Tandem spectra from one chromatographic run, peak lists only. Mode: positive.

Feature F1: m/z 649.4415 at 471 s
157.100 231
180.095 209
194.146 196
205.086 243
216.874 231
224.127 214
251.154 196
262.155 205
273.152 214
277.214 196
279.150 320
279.191 559
280.198 273
299.193 333
305.199 346
306.211 341
307.224 243
309.243 196
323.226 273
347.177 337
347.211 470
348.224 248
363.246 594
377.227 559
389.270 243
439.285 209
461.289 764
462.284 999
463.301 231
476.309 209
581.366 214
603.388 384
604.396 414
605.406 205
647.341 201
647.409 465

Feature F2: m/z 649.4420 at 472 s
154.166 113
161.107 113
205.085 227
265.139 122
279.193 579
280.195 164
281.166 124
305.206 235
307.224 164
345.249 124
347.186 183
347.222 151
354.275 155
361.246 191
363.250 235
375.211 118
376.259 258
377.228 325
420.279 143
429.267 153
431.274 134
446.146 118
461.287 999
462.293 225
463.292 212
475.278 311
488.234 134
493.220 145
499.206 118
603.384 191
615.283 120
629.415 141
631.410 130
635.264 141
646.393 254
647.417 613

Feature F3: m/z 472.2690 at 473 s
109.100 376
129.089 384
143.082 336
145.101 320
155.104 328
167.068 479
176.105 408
191.064 408
203.179 320
213.091 344
215.126 320
238.075 376
265.966 360
275.205 344
289.955 328
292.131 312
305.205 328
319.293 320
340.231 328
344.229 312
393.110 344
406.186 384
409.242 392
414.352 344
415.243 312
419.252 368
431.939 448
432.320 336
436.280 600
440.318 376
440.757 432
451.151 312
456.317 328
469.292 999
469.526 344
470.302 759

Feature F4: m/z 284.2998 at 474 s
130.124 319
146.873 425
147.109 361
163.153 290
165.175 276
171.157 262
181.155 347
189.122 383
189.163 248
201.068 340
207.173 496
209.100 354
214.218 999
215.223 305
232.203 290
254.216 319
268.292 255
282.278 170

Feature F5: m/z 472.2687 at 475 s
137.061 272
145.067 382
161.132 241
176.106 439
177.111 481
195.141 235
206.941 235
207.190 277
225.070 220
238.086 471
242.284 214
265.959 214
267.907 282
288.894 309
295.183 225
316.117 256
325.887 241
339.155 246
344.232 272
378.265 230
384.694 225
403.136 220
403.244 392
404.255 288
410.329 261
420.234 235
436.281 999
437.281 288
438.280 241
441.253 272
445.133 220
461.707 235
469.306 371
469.713 282
470.247 230
470.313 220

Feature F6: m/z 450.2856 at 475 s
77.878 39
79.974 36
109.097 38
115.056 34
117.073 73
118.075 36
122.096 36
127.061 50
129.068 34
143.127 41
145.064 357
146.076 42
147.080 35
154.126 44
159.072 44
161.081 66
174.088 39
176.107 176
179.100 34
181.041 62
186.101 35
195.127 43
202.086 71
212.081 125
214.080 39
238.214 43
238.243 38
270.094 36
325.700 33
347.857 46
407.339 34
418.250 999
419.252 293
420.246 179
421.251 72
447.307 60

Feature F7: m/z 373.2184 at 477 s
107.084 182
109.101 343
144.111 265
156.137 229
165.133 192
167.067 286
171.016 255
175.008 208
187.147 198
190.168 234
191.132 198
205.200 229
207.178 203
223.112 380
235.027 192
238.184 213
243.214 250
244.227 265
258.110 276
283.158 276
307.222 999
307.259 192
308.223 484
308.697 229
311.195 192
315.126 239
315.154 213
327.231 182
329.243 187
334.169 239
335.160 187
370.266 187
371.258 234

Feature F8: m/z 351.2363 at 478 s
93.071 233
119.104 202
132.092 220
143.086 170
149.126 202
160.136 237
177.126 202
181.066 161
185.091 233
185.136 211
199.027 179
199.128 193
227.056 161
227.101 220
233.234 215
251.282 166
255.260 157
278.250 166
279.107 175
285.097 157
293.179 269
301.211 193
303.224 193
306.679 211
308.239 157
311.139 211
318.090 193
318.218 206
322.192 202
322.293 184
334.250 188
336.225 193
349.116 179
349.181 999
349.235 184
349.272 215

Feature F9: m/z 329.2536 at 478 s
91.056 260
95.095 250
109.102 463
111.121 276
119.083 546
133.099 489
134.104 297
135.080 525
135.114 317
141.066 500
147.114 385
155.108 276
157.102 271
161.096 281
169.095 364
173.128 432
175.145 406
179.108 484
183.129 265
185.029 307
189.170 291
207.137 364
209.125 265
213.159 323
215.177 370
215.897 255
219.135 286
239.183 323
241.151 375
247.180 338
271.158 307
283.206 291
284.202 255
306.202 260
311.234 999
327.192 286

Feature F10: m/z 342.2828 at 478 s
118.074 229
161.119 152
177.126 207
181.001 271
184.172 182
194.027 165
201.045 229
240.074 169
240.188 165
279.117 174
281.249 178
293.175 148
300.838 233
304.883 186
311.269 207
325.164 169
325.664 161
326.087 220
327.159 165
329.150 178
329.262 157
340.262 999
340.391 284

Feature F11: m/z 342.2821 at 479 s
47.003 76
103.039 91
123.072 93
129.090 64
152.945 66
161.132 83
163.111 88
173.131 81
197.181 72
212.939 64
230.942 98
231.792 91
255.157 119
261.251 74
270.313 66
272.944 79
301.076 69
301.152 69
301.902 69
302.186 74
313.168 76
319.096 66
327.196 62
328.208 72
332.205 98
339.190 64
340.195 378
340.261 999
340.392 66

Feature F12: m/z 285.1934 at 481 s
97.024 102
97.063 102
98.062 141
107.083 99
117.069 95
119.082 88
123.046 120
139.166 153
147.116 125
149.095 208
160.116 97
161.134 118
165.092 92
173.140 123
177.161 92
189.074 92
189.164 116
190.167 123
191.160 92
202.020 99
207.174 104
208.173 178
209.108 104
215.227 102
219.174 173
225.222 95
237.183 363
238.190 146
243.229 185
248.237 125
261.247 130
262.239 99
269.217 130
283.198 97
283.279 92
285.190 999

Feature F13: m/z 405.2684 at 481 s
120.090 553
133.080 472
149.041 594
150.069 648
189.164 513
191.149 742
195.118 500
201.090 621
205.126 527
230.077 581
267.132 472
281.199 513
289.191 581
304.091 486
317.193 581
340.211 567
340.413 594
345.233 999
347.247 567
348.049 472
351.182 607
356.146 662
363.075 486
365.012 567
368.243 756
391.338 527
403.171 607
403.240 972
403.291 486

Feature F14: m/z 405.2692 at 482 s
107.090 250
115.960 244
122.096 220
131.076 220
133.103 280
135.081 226
135.115 238
191.138 250
220.214 214
226.173 274
239.051 244
240.200 244
258.197 262
265.106 315
270.994 208
271.869 256
281.176 280
317.119 321
321.200 285
338.206 232
339.197 357
341.188 208
345.238 999
346.129 208
346.238 440
359.251 232
378.318 208
403.167 143
403.233 238
403.280 262

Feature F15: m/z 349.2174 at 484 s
126.064 404
137.056 438
156.089 449
167.147 629
177.171 415
181.060 438
221.128 415
223.192 438
229.088 572
249.150 393
261.141 393
273.210 449
281.126 415
288.238 449
291.270 415
329.251 449
345.230 505
346.351 426
347.125 494
347.177 370
347.253 999

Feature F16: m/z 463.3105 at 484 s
109.097 142
121.067 183
133.071 156
141.167 163
149.046 152
203.105 152
209.128 169
209.981 132
235.129 135
242.278 129
250.088 149
265.151 122
270.146 119
273.138 166
275.135 119
282.178 163
285.212 135
292.195 169
316.917 122
328.937 169
334.101 135
343.193 135
358.162 139
359.202 129
369.306 125
375.208 125
379.147 146
393.211 125
404.316 132
421.253 122
423.123 122
433.245 142
443.278 129
443.354 139
461.287 999
461.761 142

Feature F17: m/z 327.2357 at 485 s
105.068 505
107.084 482
188.066 590
189.170 578
213.162 457
215.172 482
225.909 662
236.167 446
264.105 482
281.984 433
282.321 433
286.308 469
287.309 457
325.213 999
325.265 421

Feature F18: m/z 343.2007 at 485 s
95.081 71
97.969 70
109.062 70
109.099 65
111.981 64
115.975 64
117.069 111
119.013 65
132.090 59
145.100 67
147.099 61
161.130 75
163.149 58
165.021 112
175.042 70
175.106 61
189.122 90
193.055 58
194.027 65
205.050 87
211.061 84
214.064 59
218.110 71
221.190 64
231.066 59
244.093 77
259.216 58
260.116 59
282.201 68
287.234 104
312.950 83
327.188 83
338.206 67
341.125 62
341.219 72
343.196 999

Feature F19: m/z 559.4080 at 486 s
202.042 560
209.108 651
225.144 651
234.125 621
235.174 606
253.061 621
259.096 636
260.951 606
268.160 560
273.183 575
275.171 817
277.095 651
279.194 817
280.218 757
303.194 711
304.194 999
305.241 560
349.207 651
349.234 711
359.262 560
359.685 545
382.226 530
435.659 560
440.291 772
473.407 787
482.541 545
508.294 606
538.304 575
543.321 575
545.244 666
547.379 545
557.197 651
557.339 696
557.413 711

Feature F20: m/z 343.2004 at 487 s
107.012 500
124.123 550
129.072 560
130.094 469
156.134 500
161.130 458
167.031 500
172.098 540
175.087 479
175.152 438
176.060 489
185.135 458
189.166 489
191.036 479
211.171 458
216.063 448
219.064 500
221.190 560
229.106 469
247.238 469
265.067 571
269.229 489
270.231 448
282.164 458
287.234 744
296.292 448
303.703 458
305.244 999
305.297 438
305.906 469
306.269 836
316.226 540
327.206 479
331.305 479
341.118 438
341.265 489

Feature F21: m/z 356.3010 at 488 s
91.053 359
93.070 227
95.097 238
100.063 211
103.059 307
105.069 999
110.104 259
122.096 602
147.112 412
161.137 270
164.061 233
167.057 217
190.116 270
209.114 259
217.201 233
220.934 206
232.166 222
240.904 248
243.050 227
254.250 222
258.181 217
271.194 254
274.216 259
286.181 211
295.171 211
301.235 227
308.876 211
314.244 317
317.147 227
323.308 238
326.994 238
331.306 211
337.285 227
354.185 217
354.218 248
354.314 412

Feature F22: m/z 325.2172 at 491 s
95.089 427
133.977 297
145.103 326
151.112 297
158.127 311
165.164 536
169.990 304
171.138 449
181.055 319
199.131 362
213.099 347
220.211 376
225.052 362
231.213 398
234.226 311
239.208 405
242.169 304
249.229 319
251.115 355
251.184 362
257.079 478
261.177 413
263.133 347
267.119 304
268.285 384
271.178 304
277.215 999
278.222 543
280.909 297
282.078 340
290.222 326
304.929 333
323.198 550
323.237 376
323.267 311
323.328 449

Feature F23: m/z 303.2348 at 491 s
107.082 374
113.058 358
117.067 383
119.087 433
121.095 657
126.138 374
139.077 449
139.112 300
145.103 350
149.133 225
161.098 374
161.127 425
172.911 308
179.105 374
182.098 350
189.165 308
200.865 358
203.176 316
207.133 383
210.114 325
219.208 333
221.151 350
235.165 350
259.244 325
260.203 341
260.242 300
264.238 425
264.763 358
270.169 449
281.196 391
282.181 341
287.111 291
300.887 391
301.065 316
301.123 999

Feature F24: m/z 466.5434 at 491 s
115.051 711
151.143 711
152.067 779
185.081 609
188.123 999
191.009 643
191.100 796
211.116 779
213.116 627
242.287 999
243.285 796
253.131 677
285.101 914
285.172 677
308.180 677
311.171 813
319.210 593
336.178 627
338.206 609
368.248 711
378.222 830
382.161 779
383.215 660
388.290 745
398.232 609
407.182 745
422.370 609
425.201 609
431.450 745
445.158 677
450.334 728
459.140 660
463.281 660
463.483 762
463.771 813
464.757 694

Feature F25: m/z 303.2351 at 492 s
107.084 623
119.084 558
124.994 713
133.096 545
135.115 558
147.116 480
157.100 675
163.147 506
172.142 454
174.098 623
189.160 493
216.104 467
223.038 571
239.103 571
255.130 571
259.269 817
269.231 999
281.182 493
287.234 545
301.120 973
301.160 882

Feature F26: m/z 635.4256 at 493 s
109.024 154
149.095 102
165.087 135
166.094 121
201.127 109
209.117 194
224.154 114
231.172 128
251.124 587
253.130 121
260.042 121
275.204 107
279.074 118
279.190 999
280.197 331
281.196 126
293.990 107
302.189 104
303.223 107
311.143 114
321.245 104
325.200 178
344.287 102
357.218 126
375.217 123
377.227 118
380.221 109
405.259 111
406.270 329
407.273 137
440.220 107
461.257 118
557.554 104
631.411 159
632.417 445
633.429 578

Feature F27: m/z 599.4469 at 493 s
95.083 63
123.079 60
129.054 87
178.060 70
185.135 70
195.173 79
202.164 79
227.095 62
231.072 56
248.168 77
263.049 66
271.174 80
276.073 60
290.143 67
305.134 72
318.297 84
319.194 999
319.280 70
320.197 228
321.239 60
325.214 60
326.138 116
326.228 57
337.205 515
338.204 206
345.237 60
368.190 80
438.176 63
452.308 63
507.254 62
525.297 57
529.360 60
596.279 112
596.364 96
597.347 63
597.381 132

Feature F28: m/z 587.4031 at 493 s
135.108 349
149.095 390
157.115 301
161.092 335
177.084 294
199.111 376
207.100 308
207.175 328
245.158 390
257.184 294
270.316 397
279.202 554
289.134 294
289.185 287
302.186 349
303.218 356
305.179 315
305.207 363
306.272 410
309.124 281
313.175 458
321.250 383
330.777 322
331.184 999
333.208 315
334.154 486
426.280 294
469.354 294
487.266 294
503.357 287
543.271 342
555.402 342
569.403 335
573.402 315
584.328 301
585.368 507

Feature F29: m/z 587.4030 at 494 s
135.083 278
144.057 262
199.086 235
221.113 278
225.180 230
237.160 251
243.947 224
246.156 262
265.181 283
275.203 224
276.196 214
279.195 524
299.201 246
303.227 481
306.277 999
307.218 273
307.285 379
308.125 224
308.236 219
312.197 219
317.208 219
321.733 326
322.235 230
331.193 689
335.221 593
346.251 278
361.197 219
375.220 224
405.257 240
451.107 235
496.346 235
517.138 235
519.834 240
569.950 240
585.356 294
585.890 230

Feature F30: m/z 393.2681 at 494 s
104.052 166
117.071 220
131.050 291
139.108 166
165.981 161
173.089 197
177.111 197
184.050 202
186.047 233
191.111 206
223.059 184
239.147 188
246.975 161
278.104 157
298.365 193
301.153 224
307.138 211
317.296 215
321.115 202
325.211 999
326.208 112
327.211 170
328.169 206
337.163 206
337.219 175
350.281 206
355.208 166
362.189 260
377.290 166
378.079 175
390.277 264
391.119 188
391.222 255

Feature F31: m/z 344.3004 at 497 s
105.070 934
117.073 451
122.095 483
148.069 440
156.144 430
179.134 569
207.095 644
221.095 526
229.109 451
231.174 537
239.057 430
263.126 387
281.115 473
281.142 494
282.984 419
283.098 516
285.097 440
301.076 430
301.217 548
301.286 408
302.871 376
311.673 462
326.199 612
327.200 999
327.228 516
342.198 311
342.258 816

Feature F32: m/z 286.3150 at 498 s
96.941 325
123.118 337
126.133 237
129.088 278
137.133 207
144.102 272
145.061 219
165.159 302
168.813 260
179.947 278
187.877 219
202.164 278
207.175 361
209.208 219
218.913 278
220.934 207
224.129 278
225.141 372
228.224 319
233.091 278
242.881 219
243.223 538
256.001 207
265.254 355
284.289 999

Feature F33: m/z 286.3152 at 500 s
98.060 390
107.084 447
111.123 333
121.097 390
123.138 292
125.092 308
133.101 308
145.062 317
147.116 284
155.111 471
156.100 374
165.169 398
173.149 341
189.162 341
195.168 292
200.921 349
207.172 447
208.173 438
209.085 471
215.815 300
220.929 576
252.087 300
266.166 333
268.258 292
268.299 325
269.297 349
280.188 422
281.109 357
284.244 365
284.295 999

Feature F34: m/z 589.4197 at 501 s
107.967 165
125.096 146
137.098 308
172.116 174
177.111 137
223.139 146
238.101 140
282.181 155
293.181 210
295.160 140
299.183 201
304.999 146
310.232 137
311.147 171
317.219 174
329.192 149
333.207 238
335.167 186
340.409 155
345.082 149
353.182 143
359.255 134
394.226 140
434.265 149
441.269 189
482.318 146
501.290 146
530.286 134
544.413 143
546.402 152
547.398 521
548.406 302
555.371 134
569.375 137
586.335 195
587.389 999

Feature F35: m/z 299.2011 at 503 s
113.963 380
122.101 434
125.097 500
133.099 478
141.970 554
153.124 467
163.111 641
171.107 402
175.088 608
177.162 478
179.145 587
181.098 500
183.102 413
195.169 402
199.162 445
206.103 576
214.918 445
219.220 391
238.222 826
240.987 565
255.233 402
257.240 999
261.174 434
261.209 402
265.145 434
270.290 434
271.171 608
279.244 554
281.290 771
297.105 424
297.150 391
297.201 510
297.249 445

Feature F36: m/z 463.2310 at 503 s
104.990 655
138.133 655
145.019 999
185.124 917
187.033 917
211.032 573
212.231 589
237.080 639
242.283 475
251.112 589
275.161 639
279.187 704
293.179 688
336.036 720
346.155 868
385.256 639
389.328 672
393.271 589
423.139 573
425.230 589
426.384 573
430.277 655
440.204 933
443.296 573
447.302 622
448.275 737
458.220 851
460.272 606
461.284 720
461.335 868

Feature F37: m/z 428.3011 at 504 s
105.069 441
122.094 386
137.131 330
147.133 370
158.968 386
173.146 511
177.124 322
190.121 330
226.949 999
232.132 496
265.170 448
267.177 354
268.180 338
273.134 456
287.235 425
289.921 299
295.073 299
299.184 425
311.287 322
318.388 338
325.247 338
328.269 354
348.216 346
359.866 393
362.370 441
386.745 362
387.231 386
390.311 307
395.309 378
402.225 362
404.791 346
405.264 315
413.345 362
425.322 322
426.271 346
426.773 472

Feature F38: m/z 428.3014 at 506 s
105.072 932
106.071 816
107.082 816
131.083 799
137.131 633
146.092 766
159.122 866
171.081 649
179.868 649
183.098 682
204.135 833
209.079 699
226.953 799
227.957 666
239.140 799
243.142 616
259.115 849
275.270 699
285.250 682
288.227 999
305.224 616
311.293 749
333.271 649
340.200 649
382.308 932
395.289 766
426.268 716
426.299 649

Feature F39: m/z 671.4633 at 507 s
107.012 389
133.064 491
141.041 483
150.093 423
167.111 508
184.083 432
191.069 406
192.077 381
223.134 466
249.141 389
287.161 466
309.135 381
321.233 398
331.940 406
334.206 381
335.237 381
345.200 449
361.231 999
362.210 415
371.240 432
403.248 601
404.295 576
405.299 372
412.262 457
443.325 372
461.292 576
521.337 500
542.314 415
544.372 669
545.347 584
550.294 483
625.406 686
653.436 525
668.414 491
669.378 423
669.421 838

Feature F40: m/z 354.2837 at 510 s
105.067 293
145.098 275
148.932 287
151.143 275
164.122 233
187.068 305
188.186 311
189.162 371
220.938 616
223.936 245
229.209 275
230.059 233
245.214 245
249.895 269
266.150 359
271.086 245
272.132 245
285.686 281
286.180 466
288.919 999
295.275 239
295.898 305
296.888 239
307.293 335
309.859 251
315.158 251
318.168 239
321.207 281
322.307 281
325.093 275
325.229 353
332.301 299
332.364 293
335.299 293
347.908 401
352.265 275

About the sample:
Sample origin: Cyanobacteria
MS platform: maXis
Preparation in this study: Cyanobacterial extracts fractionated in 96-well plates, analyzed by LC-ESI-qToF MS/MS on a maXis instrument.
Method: LC-ESI-qToF MS/MS, maXis
Dataset: Cyanobacteria
MassIVE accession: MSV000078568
